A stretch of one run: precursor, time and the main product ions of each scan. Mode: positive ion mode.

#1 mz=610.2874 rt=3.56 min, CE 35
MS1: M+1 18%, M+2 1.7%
174.2091/3, 191.9919/3, 195.1211/12, 196.0958/5, 236.1448/6,
237.2704/5, 337.1654/2, 365.2573/5, 366.1895/11, 368.1476/7,
369.2430/9, 397.2217/40, 398.2521/92, 414.2952/2, 435.2313/3,
436.2524/7, 437.2324/11, 448.2474/50, 449.2067/100, 577.4999/4,
578.2437/34, 593.2064/3

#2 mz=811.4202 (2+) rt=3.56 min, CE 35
666.2634/13, 666.9291/3, 671.7360/3, 680.2553/49, 680.9930/14,
722.9536/16, 727.8112/3, 736.4324/23, 737.1964/100, 788.5030/21,
793.6727/9, 794.5117/3, 802.1603/5, 994.5381/3, 995.3974/3,
1065.4885/4, 1066.5068/8, 1164.5072/6, 1165.5271/20, 1166.5221/5,
1221.5856/3, 1222.5441/10

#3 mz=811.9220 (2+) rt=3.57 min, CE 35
665.9485/6, 666.6979/16, 680.1802/22, 680.8442/53, 681.5457/12,
722.8021/5, 723.5593/18, 728.5053/11, 736.6815/45, 737.3264/100,
737.9274/24, 788.9046/35, 794.2029/18, 802.6368/6, 1065.4590/5,
1066.4924/8, 1067.4749/7, 1164.7002/6, 1165.5464/17, 1166.4965/21,
1222.5618/7, 1223.5149/8

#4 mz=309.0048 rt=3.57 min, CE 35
174.9956/5, 175.9896/6, 181.0466/3, 201.9830/10, 203.0326/20,
208.9908/10, 210.0954/8, 217.1339/2, 223.0544/1, 224.0251/1,
238.0676/2, 238.9933/4, 244.0591/9, 245.0724/97, 246.0742/13,
265.9173/12, 267.0113/36, 268.0251/2, 280.0207/10, 281.0439/100,
282.0261/2

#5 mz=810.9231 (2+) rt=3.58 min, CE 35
308.1422/5, 666.0162/22, 666.9351/6, 680.0633/85, 680.9005/13,
722.5054/26, 723.3579/6, 727.6545/9, 736.2820/100, 736.9113/86,
737.5251/18, 788.0057/36, 788.9235/6, 793.1609/19, 801.6696/7,
994.3842/10, 1065.5046/10, 1066.5377/12, 1164.5328/37, 1165.5348/19,
1221.4860/11, 1222.5094/10

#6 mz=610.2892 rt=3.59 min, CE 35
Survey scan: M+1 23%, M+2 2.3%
174.0837/2, 192.2244/2, 195.1328/12, 196.1713/4, 224.1340/2,
225.1634/3, 236.1441/8, 237.1934/4, 365.2343/6, 366.3071/11,
368.1315/6, 369.3253/13, 397.2255/43, 398.2695/94, 435.1737/3,
436.2394/8, 437.1741/15, 448.1733/43, 449.1846/100, 578.2951/34,
592.2971/3, 593.3560/5

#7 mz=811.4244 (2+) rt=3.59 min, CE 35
666.2349/11, 666.9285/5, 680.2277/54, 680.9677/12, 722.7157/15,
723.5370/6, 736.7501/100, 737.3815/30, 737.9883/5, 788.5170/26,
793.6370/11, 794.5074/4, 802.2259/7, 994.4802/4, 995.4800/4,
1065.6449/6, 1066.5172/7, 1164.5413/9, 1165.5686/21, 1166.5419/7,
1221.4048/4, 1222.4829/9

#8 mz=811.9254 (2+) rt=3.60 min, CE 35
666.1594/8, 666.8085/9, 667.4537/3, 680.1942/31, 680.9271/56,
723.2288/21, 724.0591/5, 727.8782/3, 728.6044/7, 736.8943/65,
737.6032/100, 789.0001/28, 794.0661/16, 802.3657/4, 1065.4978/4,
1066.4623/5, 1067.4796/7, 1164.6323/8, 1165.5835/12, 1166.5242/19,
1222.4529/5, 1223.5604/9

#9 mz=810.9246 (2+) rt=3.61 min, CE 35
308.2453/2, 555.3917/2, 665.9597/11, 667.0010/2, 679.8585/30,
680.4830/34, 722.5730/12, 727.6885/6, 736.5646/100, 737.4683/9,
788.0956/16, 793.0251/7, 794.0126/6, 801.7802/3, 994.4727/4,
995.4068/2, 1065.4341/6, 1066.5503/3, 1164.4849/14, 1165.6118/10,
1221.4153/6, 1222.4333/4

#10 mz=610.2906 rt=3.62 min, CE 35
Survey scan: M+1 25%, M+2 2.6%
195.0722/13, 196.1678/6, 224.2276/2, 225.1176/2, 236.1547/5,
237.2317/4, 337.2645/3, 365.2148/5, 366.3071/12, 368.1606/6,
369.2526/11, 397.2430/41, 398.2271/100, 399.2120/2, 436.1617/8,
437.2544/12, 448.1564/51, 449.2823/99, 561.1395/4, 578.3215/35,
592.1636/3, 593.2448/4

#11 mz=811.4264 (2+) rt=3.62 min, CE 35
308.1990/3, 666.1937/13, 666.9807/6, 679.8321/10, 680.4714/53,
681.4420/6, 722.7884/15, 723.4861/5, 727.9914/6, 736.7941/100,
737.5429/30, 788.5401/27, 793.5919/10, 794.5306/3, 995.4637/3,
1065.4714/4, 1066.4783/7, 1164.6238/10, 1165.5479/15, 1166.5369/6,
1221.7875/4, 1222.5601/8

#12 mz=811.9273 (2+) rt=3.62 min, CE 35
666.3605/8, 667.0183/12, 680.3510/31, 681.0659/36, 722.8633/5,
723.5721/10, 728.4086/8, 736.7859/44, 737.5201/100, 738.4941/5,
789.0416/23, 793.7114/3, 794.3690/8, 802.5807/6, 1066.5647/5,
1067.3701/3, 1164.4900/6, 1165.4904/10, 1166.5411/14, 1167.5575/3,
1222.6018/4, 1223.5588/7

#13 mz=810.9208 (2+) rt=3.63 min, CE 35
308.1887/2, 456.2690/2, 665.7663/7, 666.5241/6, 680.0542/51,
680.9918/9, 722.6000/14, 727.7485/5, 736.5539/100, 737.3817/10,
788.0880/20, 788.9647/2, 793.1741/8, 793.9804/5, 994.4537/4,
1065.4177/9, 1066.5283/4, 1164.5239/19, 1165.5232/9, 1166.6033/3,
1221.5347/8, 1222.5168/6

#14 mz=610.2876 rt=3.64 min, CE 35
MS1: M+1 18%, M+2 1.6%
195.0508/12, 196.1299/5, 224.2779/2, 236.1866/7, 237.2252/4,
337.2285/2, 365.2837/7, 366.1885/13, 368.2224/7, 369.1707/8,
381.1970/2, 397.2160/45, 398.2558/93, 414.2670/2, 435.3923/4,
436.1721/8, 437.2819/12, 448.2268/51, 449.2312/100, 578.1932/39,
592.3441/4, 593.2495/4

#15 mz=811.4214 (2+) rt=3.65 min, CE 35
308.2741/4, 666.3013/13, 667.0401/3, 680.2245/46, 681.0784/13,
722.9545/17, 727.7774/5, 736.7600/100, 737.4549/31, 788.4783/22,
793.2787/4, 793.8972/7, 802.0765/5, 994.3238/3, 995.3447/3,
1065.3894/3, 1066.4213/8, 1164.5079/9, 1165.5146/18, 1166.5640/5,
1221.5286/3, 1222.5775/6

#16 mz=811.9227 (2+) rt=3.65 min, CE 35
666.1057/6, 666.9654/11, 680.2573/27, 680.9481/46, 723.3008/15,
723.9710/4, 728.7426/5, 736.6461/34, 737.5853/100, 789.0249/24,
794.1666/13, 794.9397/3, 803.1231/3, 995.4842/3, 1066.5181/4,
1067.4650/5, 1164.5266/6, 1165.5334/11, 1166.4985/14, 1167.5548/3,
1222.5149/4, 1223.5535/8

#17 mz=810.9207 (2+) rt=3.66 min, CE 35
308.2328/3, 666.0163/17, 680.0280/51, 680.9359/6, 722.5793/16,
723.5087/2, 727.9687/4, 736.5327/100, 737.4937/10, 788.0307/16,
789.0112/2, 792.8954/4, 793.6545/4, 801.5597/3, 994.4992/4,
1065.4838/10, 1066.5156/4, 1164.5270/18, 1165.5083/8, 1166.6604/3,
1221.5332/7, 1222.5355/6

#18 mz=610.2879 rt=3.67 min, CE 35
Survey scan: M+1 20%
174.1427/3, 195.0961/13, 196.1503/6, 236.1617/6, 237.2698/3,
337.2867/2, 365.2669/6, 366.2689/13, 368.3040/5, 369.2864/10,
380.4373/2, 397.2366/45, 398.2962/87, 435.2797/2, 436.2819/8,
437.1888/13, 448.2198/49, 449.2246/100, 561.3445/2, 577.5759/3,
578.2505/28, 593.3409/2

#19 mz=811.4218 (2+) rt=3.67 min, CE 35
308.1940/4, 666.2336/12, 667.1600/6, 680.2720/49, 681.0154/21,
722.7900/17, 727.6517/5, 728.3222/3, 736.7231/100, 737.4583/49,
788.5848/25, 793.6819/15, 802.1042/9, 995.3766/3, 1065.4323/4,
1066.4565/9, 1067.4817/3, 1164.4470/11, 1165.5531/19, 1166.5098/6,
1221.5840/4, 1222.5978/9

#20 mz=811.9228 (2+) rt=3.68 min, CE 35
666.7947/20, 680.3252/30, 681.0004/47, 722.6844/4, 723.5474/17,
728.6833/7, 736.7961/46, 737.5300/100, 738.4181/4, 788.9417/35,
793.8290/8, 794.4559/7, 802.5936/6, 995.5463/4, 1066.6101/5,
1067.4541/5, 1164.4697/5, 1165.5913/13, 1166.5436/14, 1167.5984/4,
1222.4865/5, 1223.5172/8

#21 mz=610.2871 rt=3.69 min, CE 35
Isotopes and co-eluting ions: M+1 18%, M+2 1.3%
174.1333/4, 195.1465/13, 196.1490/5, 236.2594/5, 237.1421/3,
242.1041/3, 349.1727/3, 365.2652/8, 366.2407/11, 367.2574/2,
368.3959/7, 369.2892/8, 397.2596/53, 398.2716/98, 435.2351/4,
436.3092/8, 437.2068/13, 448.2260/46, 449.2062/100, 578.2960/34,
592.2874/4, 593.1859/3

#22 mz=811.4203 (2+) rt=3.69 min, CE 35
666.2181/14, 667.0651/5, 680.2554/50, 680.9963/15, 723.1438/16,
727.8483/5, 728.6091/3, 736.4272/24, 737.0552/100, 738.0172/3,
788.3084/17, 788.9812/8, 793.6383/10, 794.5402/3, 802.0653/4,
995.4352/4, 1065.4331/4, 1066.4805/7, 1164.5518/9, 1165.5266/20,
1166.5371/6, 1222.4780/7

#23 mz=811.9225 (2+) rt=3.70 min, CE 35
666.6207/12, 667.4658/3, 680.3795/36, 681.0692/38, 723.2657/15,
724.0390/3, 728.6151/6, 736.6545/27, 737.4636/100, 738.3865/3,
788.9865/25, 794.1697/14, 802.3148/5, 996.3423/3, 1066.5283/6,
1067.4773/5, 1164.4606/4, 1165.4849/10, 1166.4441/16, 1167.4409/4,
1222.4585/3, 1223.4883/5

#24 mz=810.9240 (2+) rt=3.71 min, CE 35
665.7224/8, 666.4095/8, 680.0667/45, 680.9285/4, 722.5854/13,
727.6489/4, 728.4999/2, 736.5579/100, 737.4018/9, 787.7962/9,
788.4644/7, 793.1737/8, 794.1013/5, 801.5828/4, 994.3663/3,
995.4578/3, 1065.4092/8, 1066.5596/5, 1164.4929/19, 1165.5282/8,
1221.4293/7, 1222.4606/4

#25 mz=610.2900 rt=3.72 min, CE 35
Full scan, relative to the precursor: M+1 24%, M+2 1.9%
174.1139/2, 195.1336/13, 196.1587/7, 236.2466/6, 349.1339/2,
365.1836/8, 366.3234/10, 368.1931/7, 369.2966/10, 397.2030/44,
398.2301/98, 435.2089/5, 436.2015/5, 437.1076/12, 448.1464/42,
449.2724/100, 561.2463/2, 577.6129/4, 578.2805/30, 581.3936/2,
592.3182/2, 593.3062/5

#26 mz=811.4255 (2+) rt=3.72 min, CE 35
666.3126/15, 666.9255/4, 680.2601/54, 680.9697/17, 722.7780/13,
723.4689/6, 728.0380/6, 736.7451/100, 737.4885/37, 788.2676/19,
788.9742/10, 793.6431/14, 802.1077/4, 995.5022/5, 1065.4084/5,
1066.4219/9, 1164.4325/8, 1165.5464/21, 1166.5376/6, 1221.6013/3,
1222.4825/10, 1223.5306/3

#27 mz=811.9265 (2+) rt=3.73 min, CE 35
666.5219/17, 667.3835/3, 679.8093/7, 680.7561/72, 722.6635/4,
723.4638/13, 728.7484/5, 736.8234/54, 737.5341/100, 788.8967/29,
794.2603/10, 996.5273/3, 1065.5787/4, 1066.4856/7, 1067.4982/6,
1164.4651/6, 1165.5042/11, 1166.5074/17, 1167.5869/4, 1222.4784/5,
1223.4504/7, 1224.6078/3

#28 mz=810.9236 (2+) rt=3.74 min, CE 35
456.2497/2, 555.3160/2, 666.1218/15, 680.0361/51, 680.8732/5,
722.6113/14, 723.6260/2, 727.2644/2, 728.0899/5, 736.5513/100,
737.4137/14, 787.8175/10, 788.6312/13, 793.2440/9, 793.9617/3,
994.3996/4, 1065.4788/8, 1066.6118/3, 1164.5099/18, 1165.5552/10,
1221.5354/8, 1222.5070/5

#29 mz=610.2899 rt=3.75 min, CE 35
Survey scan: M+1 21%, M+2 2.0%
174.1545/3, 191.9893/3, 195.0717/16, 196.1870/6, 236.1914/7,
237.1426/4, 337.1636/3, 365.2418/5, 366.3246/9, 368.2551/4,
369.2986/9, 397.1906/37, 398.1925/94, 414.2672/2, 435.2595/3,
436.1215/7, 437.2134/13, 448.1817/45, 449.1753/100, 578.3217/36,
592.3253/3, 593.3167/5

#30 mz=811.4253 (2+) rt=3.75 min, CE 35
308.1725/3, 666.2280/12, 666.9345/3, 679.9061/16, 680.5986/54,
722.9464/17, 727.8710/4, 728.6378/3, 736.7885/100, 737.4680/31,
788.4459/25, 789.3793/3, 793.6908/14, 802.1402/3, 994.4330/3,
995.4908/4, 1065.4811/5, 1066.4816/8, 1164.6656/10, 1165.5295/16,
1166.5765/7, 1222.4850/7

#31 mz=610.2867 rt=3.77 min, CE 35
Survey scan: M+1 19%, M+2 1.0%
174.2065/2, 175.2121/2, 195.0727/14, 196.1805/5, 236.1587/5,
237.1156/4, 337.3392/2, 365.2228/6, 366.2488/14, 368.2343/7,
369.2414/10, 397.2038/42, 398.2397/100, 405.1913/2, 435.1801/3,
436.2754/8, 437.2000/11, 448.1808/45, 449.2200/100, 578.2923/37,
592.2632/4, 593.2053/4

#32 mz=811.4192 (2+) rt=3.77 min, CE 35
666.2109/8, 666.9476/2, 671.6508/2, 680.3725/49, 681.5817/3,
722.9692/10, 727.8926/3, 736.9355/100, 737.9039/4, 788.5303/20,
793.3185/5, 794.1870/7, 801.9070/3, 995.4503/3, 1065.3201/3,
1066.4956/6, 1067.4827/3, 1164.5144/5, 1165.5068/15, 1166.5745/5,
1221.6985/4, 1222.5162/6

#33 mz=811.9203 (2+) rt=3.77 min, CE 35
666.7446/11, 680.1469/22, 681.0650/43, 723.2877/16, 724.0057/3,
728.7103/5, 736.6628/33, 737.4487/100, 738.4699/3, 788.8348/19,
789.5999/3, 794.1966/13, 794.9547/3, 1065.3666/3, 1066.4435/5,
1067.4730/6, 1164.5065/6, 1165.5370/10, 1166.5348/12, 1167.5187/3,
1222.5695/6, 1223.5651/6

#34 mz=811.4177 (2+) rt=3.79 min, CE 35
308.1511/2, 439.1986/2, 538.1671/2, 666.4066/14, 680.4007/48,
681.4340/2, 723.0324/13, 728.1969/7, 736.9410/100, 737.9162/3,
788.3640/15, 788.9695/4, 793.5038/10, 995.4490/4, 1065.4451/4,
1066.5078/7, 1164.5264/6, 1165.5217/16, 1166.5771/5, 1221.4995/3,
1222.5007/6, 1223.6172/3

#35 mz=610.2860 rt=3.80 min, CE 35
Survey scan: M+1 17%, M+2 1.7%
174.1009/2, 195.0937/13, 196.2018/7, 236.1507/6, 237.2083/5,
349.1790/3, 365.1997/7, 366.3279/16, 368.3296/5, 369.2234/11,
397.2065/47, 398.2122/99, 405.2615/3, 434.3943/3, 436.2986/7,
437.2454/13, 448.1799/51, 449.2086/100, 577.5930/6, 578.2939/30,
592.2590/4, 593.2739/6

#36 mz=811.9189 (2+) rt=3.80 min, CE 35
308.1924/3, 666.7126/11, 680.3447/19, 680.9724/35, 682.0239/3,
722.8056/6, 723.5612/11, 728.5963/5, 737.1754/100, 737.9386/21,
789.0455/23, 794.1275/11, 995.4926/3, 996.4644/2, 1066.4916/4,
1067.4456/5, 1164.6116/4, 1165.4938/9, 1166.4683/13, 1167.5283/4,
1222.5037/5, 1223.6184/5

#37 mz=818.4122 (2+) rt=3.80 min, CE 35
472.2164/8, 665.9299/16, 679.8402/34, 680.4752/17, 687.8135/6,
722.4919/13, 736.5233/54, 744.2092/12, 777.8318/40, 778.4876/18,
786.6280/100, 800.7028/9, 801.5717/13, 808.4734/6, 994.4019/10,
1065.4194/13, 1066.4613/7, 1164.4880/42, 1165.5459/16, 1221.5085/12,
1222.4792/9, 1358.5063/6

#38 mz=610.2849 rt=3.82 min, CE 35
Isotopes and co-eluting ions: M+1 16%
195.0709/11, 196.0495/7, 224.2800/2, 236.2145/7, 237.1684/4,
337.2022/2, 354.1852/2, 365.2708/6, 366.3227/12, 368.1288/6,
369.1308/11, 397.2286/43, 398.2390/100, 414.0517/2, 435.5089/4,
436.2667/4, 437.2227/12, 448.3145/54, 449.2233/96, 578.1873/37,
592.2862/3, 593.1983/4

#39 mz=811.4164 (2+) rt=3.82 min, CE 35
308.2010/3, 666.1984/15, 667.0037/6, 680.4150/63, 681.4047/4,
722.9507/19, 728.1329/7, 736.7825/100, 737.4598/33, 788.4880/24,
793.7363/11, 794.4084/3, 801.8463/3, 995.4157/5, 1065.4204/4,
1066.4783/7, 1164.5133/9, 1165.5237/18, 1166.4830/8, 1221.4478/4,
1222.4468/7, 1223.5370/3

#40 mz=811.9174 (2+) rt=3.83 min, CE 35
666.1561/8, 666.8394/10, 680.1971/22, 680.9371/44, 722.7185/5,
723.3784/9, 728.5219/5, 736.6596/29, 737.4526/100, 738.4139/4,
788.8001/21, 789.4929/7, 794.1195/13, 802.3589/4, 1065.3530/3,
1066.4185/6, 1067.3689/5, 1164.5352/7, 1165.5393/12, 1166.5300/13,
1222.7085/5, 1223.4790/6

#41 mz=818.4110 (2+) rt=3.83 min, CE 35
455.3469/5, 472.1622/10, 571.2234/7, 665.9864/20, 679.7809/36,
680.4113/18, 687.9280/7, 722.6471/20, 727.7108/5, 736.4564/77,
744.5904/15, 777.9993/71, 786.5668/100, 801.0273/20, 994.5256/9,
1065.3770/18, 1066.4889/8, 1164.5291/46, 1165.5129/25, 1221.5123/18,
1222.6001/8, 1358.6294/9

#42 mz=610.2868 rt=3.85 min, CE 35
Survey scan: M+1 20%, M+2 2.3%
174.1513/2, 195.1068/12, 196.0957/7, 224.1552/3, 236.1558/7,
237.2269/4, 337.1896/2, 365.3746/6, 366.2687/13, 368.2839/7,
369.3149/8, 397.2169/44, 398.2223/100, 435.1636/3, 436.1544/7,
437.1906/13, 448.1749/49, 449.1750/99, 561.1516/2, 578.2139/33,
592.2842/5, 593.3256/4

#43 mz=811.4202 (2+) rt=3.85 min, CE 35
308.1373/3, 665.8210/5, 666.4492/11, 680.3244/60, 722.7802/13,
723.4283/4, 727.7964/4, 728.5131/3, 736.7698/100, 737.4990/21,
788.4308/24, 793.2067/5, 793.9916/8, 801.7682/3, 995.4964/3,
1065.4906/5, 1066.4648/6, 1164.4755/10, 1165.4791/16, 1166.5201/5,
1221.5227/4, 1222.5538/7

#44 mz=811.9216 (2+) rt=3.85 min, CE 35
666.6584/12, 679.7958/4, 680.7811/46, 723.1929/14, 724.0668/3,
728.1807/3, 737.1843/100, 738.0076/13, 788.9399/22, 793.7645/5,
794.4523/6, 802.6429/4, 995.4885/4, 996.3813/3, 1066.5419/4,
1067.5920/5, 1164.7277/5, 1165.6497/9, 1166.5051/14, 1167.5721/3,
1222.5656/5, 1223.5226/6

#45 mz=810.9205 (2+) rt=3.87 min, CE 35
308.2740/3, 421.2887/3, 665.7994/6, 666.5499/6, 679.7876/31,
680.4623/26, 722.6213/11, 727.9440/6, 736.5556/100, 737.4162/13,
787.7889/9, 788.4833/10, 793.1097/5, 793.8303/5, 801.6290/3,
994.4007/4, 1065.3672/7, 1066.4436/3, 1164.4502/18, 1165.5325/11,
1221.5037/6, 1222.4254/5

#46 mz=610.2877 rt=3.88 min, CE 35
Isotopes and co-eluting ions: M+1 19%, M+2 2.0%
195.1686/16, 196.0938/5, 236.1321/5, 237.2616/4, 337.2909/2,
365.3130/9, 366.2606/10, 367.1309/2, 368.1902/8, 369.2527/9,
397.2527/53, 398.2714/94, 434.1657/2, 435.1963/3, 436.2468/9,
437.2076/13, 448.2695/57, 449.2229/100, 577.2741/4, 578.2706/34,
592.3846/4, 593.2944/3

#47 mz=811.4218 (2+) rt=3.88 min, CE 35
666.2334/13, 667.0484/5, 671.7167/3, 680.2614/51, 681.0075/18,
722.8095/12, 723.5577/6, 727.8130/3, 728.4294/4, 736.7711/100,
737.5897/34, 788.5172/25, 794.0657/10, 995.4897/3, 1065.4717/4,
1066.5173/7, 1164.4673/7, 1165.4991/19, 1166.3645/5, 1221.5173/3,
1222.4548/7, 1223.5211/3

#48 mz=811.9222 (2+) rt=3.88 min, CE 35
666.2314/10, 667.0471/12, 680.2993/37, 681.0517/47, 722.8342/12,
723.5856/16, 728.6375/8, 736.8981/75, 737.5560/100, 738.5084/4,
788.9632/34, 794.1368/13, 802.3566/3, 996.5076/4, 1066.5699/6,
1067.5894/7, 1164.5610/8, 1165.5425/15, 1166.5269/21, 1167.5095/5,
1222.5432/5, 1223.5228/6

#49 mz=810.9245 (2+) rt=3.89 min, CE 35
308.1916/4, 456.2545/3, 665.9885/21, 680.0538/83, 680.9319/12,
722.6284/23, 727.6689/7, 736.3113/100, 736.9815/81, 788.1197/31,
789.0667/3, 793.2181/14, 793.9518/4, 802.0906/4, 994.3369/6,
995.2278/3, 1065.4304/13, 1066.5076/5, 1164.5265/25, 1165.5415/18,
1221.5198/10, 1222.4762/8

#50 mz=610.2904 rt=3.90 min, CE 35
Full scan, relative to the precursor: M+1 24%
195.0596/17, 196.1432/8, 224.1814/3, 236.2486/6, 237.2474/3,
337.2637/3, 365.2094/6, 366.1888/15, 368.1318/7, 369.2434/13,
381.2308/3, 397.2356/50, 398.3190/100, 414.2565/3, 435.2803/4,
436.1977/7, 437.2513/10, 448.2610/61, 449.2727/98, 578.1821/37,
592.1909/4, 593.1954/5

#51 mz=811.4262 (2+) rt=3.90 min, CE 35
666.1484/15, 666.8554/6, 680.2320/55, 680.9779/19, 722.7632/13,
723.4470/5, 728.1660/7, 736.7900/100, 737.4949/36, 788.3751/17,
789.0195/10, 793.7639/10, 794.4781/6, 802.1430/4, 995.4332/4,
1065.8132/6, 1066.5012/6, 1164.4517/9, 1165.5188/22, 1166.5139/7,
1221.5432/5, 1222.5813/8

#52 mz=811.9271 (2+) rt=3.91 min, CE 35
666.7276/15, 667.4526/4, 680.1967/21, 680.9102/37, 723.2052/10,
724.0310/4, 728.1829/4, 736.6565/26, 737.4538/100, 738.3596/4,
788.8138/17, 789.5065/7, 794.1762/13, 802.7123/5, 1066.4438/5,
1067.5688/7, 1164.3954/5, 1165.5039/10, 1166.5253/15, 1167.6145/4,
1222.6123/3, 1223.5453/5

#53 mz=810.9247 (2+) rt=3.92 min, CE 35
456.1813/2, 538.3873/4, 666.0735/16, 679.7928/27, 680.5153/27,
722.4346/11, 723.1851/7, 727.5448/3, 736.5338/100, 737.3984/14,
788.1152/19, 789.0092/2, 792.6563/3, 793.5768/6, 994.4353/3,
1065.4414/6, 1066.5272/4, 1164.5271/16, 1165.5466/10, 1166.5575/3,
1221.4519/7, 1222.5276/3

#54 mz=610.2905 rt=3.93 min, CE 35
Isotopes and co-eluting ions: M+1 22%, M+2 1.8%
195.0888/12, 196.1641/4, 224.1402/3, 236.2911/7, 237.2467/3,
334.1083/2, 337.1716/2, 365.2341/6, 366.2366/11, 367.1655/2,
368.2491/5, 369.2006/7, 397.1960/40, 398.2601/88, 435.2512/4,
436.1961/7, 437.2465/12, 448.2515/45, 449.3245/100, 578.2383/30,
592.2876/4, 593.2312/4

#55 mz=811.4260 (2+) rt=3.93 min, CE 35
308.2037/3, 665.8591/3, 666.5021/13, 680.2387/55, 680.9882/15,
722.7361/11, 723.5493/5, 728.5975/4, 736.7657/100, 737.5267/34,
788.4706/23, 793.1586/4, 793.9183/9, 801.8806/3, 995.4573/4,
1065.4622/4, 1066.5054/9, 1164.6384/10, 1165.5607/17, 1166.6091/5,
1221.4803/4, 1222.5227/7

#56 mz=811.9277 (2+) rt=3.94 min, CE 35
666.0754/3, 666.7981/12, 680.1414/13, 680.8752/51, 681.8961/5,
722.7140/6, 723.4921/11, 728.7036/6, 736.6529/31, 737.4899/100,
788.9825/26, 794.1533/11, 802.6309/4, 995.4492/5, 1066.4468/4,
1067.4670/6, 1164.6882/7, 1165.5293/9, 1166.5184/13, 1167.5107/4,
1222.5737/5, 1223.5225/8

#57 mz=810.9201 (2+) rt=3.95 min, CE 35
308.2949/2, 666.0588/14, 666.9128/2, 680.0773/49, 681.0235/4,
722.6614/17, 727.6806/5, 736.5495/100, 737.3836/10, 788.0654/16,
788.9440/3, 793.1661/6, 794.0365/2, 994.4224/3, 995.5095/2,
1065.3992/6, 1066.4939/3, 1164.5426/16, 1165.5259/8, 1166.5616/2,
1221.4592/6, 1222.5209/4

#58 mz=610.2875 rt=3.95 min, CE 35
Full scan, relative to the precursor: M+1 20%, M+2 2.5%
174.0540/2, 195.0537/12, 196.1457/6, 224.2013/2, 236.1858/4,
337.1782/2, 365.2360/9, 366.2578/13, 368.2733/7, 369.2004/10,
397.2308/39, 398.2585/91, 404.8961/2, 435.3801/3, 436.2269/9,
437.2302/13, 448.1964/43, 449.2587/100, 561.2243/2, 578.2407/33,
592.3032/4, 593.3037/4

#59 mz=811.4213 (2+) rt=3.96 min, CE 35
308.2965/3, 538.2169/3, 665.7891/3, 666.5923/13, 680.2864/60,
681.0114/19, 722.8560/18, 727.9052/4, 728.5098/4, 736.8156/100,
737.5868/47, 788.5182/27, 793.6761/12, 802.1401/5, 995.5305/5,
1065.4250/6, 1066.4744/10, 1164.4233/10, 1165.5399/24, 1166.5758/6,
1222.4583/8, 1223.6138/4

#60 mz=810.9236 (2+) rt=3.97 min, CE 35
538.3038/2, 626.4069/2, 666.0148/12, 666.9276/3, 679.7921/33,
680.4396/27, 722.5741/13, 723.4556/2, 727.9473/7, 736.5082/100,
737.4291/13, 788.0079/19, 788.9388/3, 793.2108/7, 793.9595/4,
994.4354/6, 1065.4142/9, 1066.5676/5, 1164.5452/14, 1165.5317/9,
1221.4824/9, 1222.4888/5

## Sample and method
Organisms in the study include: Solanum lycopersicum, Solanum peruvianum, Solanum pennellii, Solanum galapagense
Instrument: LTQ-FT (Thermo Fisher Scientific)
This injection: organism: Solanum lycopersicum; tissue: fruit; cultivar: Micro-Tom
Dataset: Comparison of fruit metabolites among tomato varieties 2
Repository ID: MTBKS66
